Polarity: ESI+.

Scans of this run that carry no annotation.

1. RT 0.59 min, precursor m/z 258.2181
++++ [over 50%]: 258.2175. +++ [20 to 50%]: 100.0750, 128.1066. ++ [5 to 20%]: 83.0626, 86.0987, 103.0687, 109.0784, 110.0999, 118.1043, 129.0710, 129.1161, 140.9901, 173.1272, 190.0783, 196.1405, 197.1290, 199.1834, 201.1023, 211.9968, 240.0389, 240.1107, 241.2021.

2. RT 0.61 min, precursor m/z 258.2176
++++ [over 50%]: 258.2181. +++ [20 to 50%]: 100.0757, 128.1058. ++ [5 to 20%]: 84.0433, 123.0346, 130.0588, 132.1026, 139.1507, 142.1153, 143.0576, 158.9948, 160.0365, 164.1185, 171.0899, 173.9874, 191.9956, 197.1323, 213.0526, 230.0996, 239.1271, 240.0792, 242.1543.

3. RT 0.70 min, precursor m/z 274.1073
++++ [over 50%]: 274.1072. ++ [5 to 20%]: 75.0468, 84.0839, 86.0968, 95.0478, 116.0733, 122.0625, 130.0849, 134.1008, 147.0421, 156.1395, 159.0890, 170.0601, 174.0648, 210.0843, 213.0748, 221.9924, 245.0389, 255.0980, 259.0744, 267.2097, 272.1828.

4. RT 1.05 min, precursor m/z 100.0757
++++ [over 50%]: 100.0762. ++ [5 to 20%]: 92.0001.

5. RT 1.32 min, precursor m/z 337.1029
++++ [over 50%]: 337.1056. ++ [5 to 20%]: 116.9971, 119.9602, 124.0753, 130.0863, 147.0961, 182.0863, 192.0403, 193.0722, 202.0433, 221.0874, 273.2033, 274.0824, 276.0596, 277.1042, 290.0906, 295.0178, 301.0530, 311.1011, 315.1777, 317.3913, 335.1360.

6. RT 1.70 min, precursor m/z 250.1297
++++ [over 50%]: 250.1314. ++ [5 to 20%]: 117.0920, 158.0149, 176.0923, 177.0513, 179.0752, 190.2071, 192.1111, 200.0920, 204.1210, 232.1014, 232.1237. + [up to 5%]: 157.0523, 190.1043.

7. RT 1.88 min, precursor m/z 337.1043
++++ [over 50%]: 337.1041. ++ [5 to 20%]: 124.0849, 129.0957, 134.8661, 136.0787, 141.1257, 171.1511, 193.1350, 200.0919, 219.0540, 222.1315, 227.1821, 232.9211, 244.9924, 273.1610, 291.1955, 306.1111, 335.0857, 335.1909. + [up to 5%]: 124.9858, 206.1143.

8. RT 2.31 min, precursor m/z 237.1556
++++ [over 50%]: 237.1566. ++ [5 to 20%]: 75.0420, 84.0528, 109.0337, 114.9953, 119.0457, 125.0153, 145.0053, 151.0360, 151.0696, 166.0443, 166.0882, 166.1219, 172.0746, 172.9945, 175.1178, 208.0809, 209.0018, 211.1353, 218.0714, 221.1242.

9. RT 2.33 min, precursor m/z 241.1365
++++ [over 50%]: 112.1102, 156.1120, 229.1456. +++ [20 to 50%]: 105.0677, 110.0600, 114.0927, 118.0874, 120.0967, 121.1026, 122.0609, 123.0433, 129.0678, 129.1037, 131.1168, 136.0736, 164.9986, 173.1420, 202.1299, 202.1922, 219.1953, 225.1155, 232.1199.

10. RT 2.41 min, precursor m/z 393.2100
++++ [over 50%]: 393.2065. ++ [5 to 20%]: 81.0699, 86.0946, 104.1100, 116.0732, 120.0473, 126.0560, 147.1126, 157.0927, 164.0417, 184.0450, 210.0600, 214.1570, 221.1350, 226.1574, 234.1398, 235.0927, 327.1592, 333.1422, 346.1582, 371.7166, 391.1664.

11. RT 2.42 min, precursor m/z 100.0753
++++ [over 50%]: 100.0756. ++ [5 to 20%]: 100.0376, 100.1135.

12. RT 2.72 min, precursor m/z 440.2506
++++ [over 50%]: 440.2534. +++ [20 to 50%]: 194.1070. ++ [5 to 20%]: 100.0581, 105.0744, 112.0384, 121.0903, 134.0971, 150.0876, 172.0147, 181.0935, 195.1074, 196.1182, 198.0549, 207.1152, 245.1721, 256.1317, 303.1687, 315.1699, 334.2302, 341.1620, 438.2462, 438.3072.
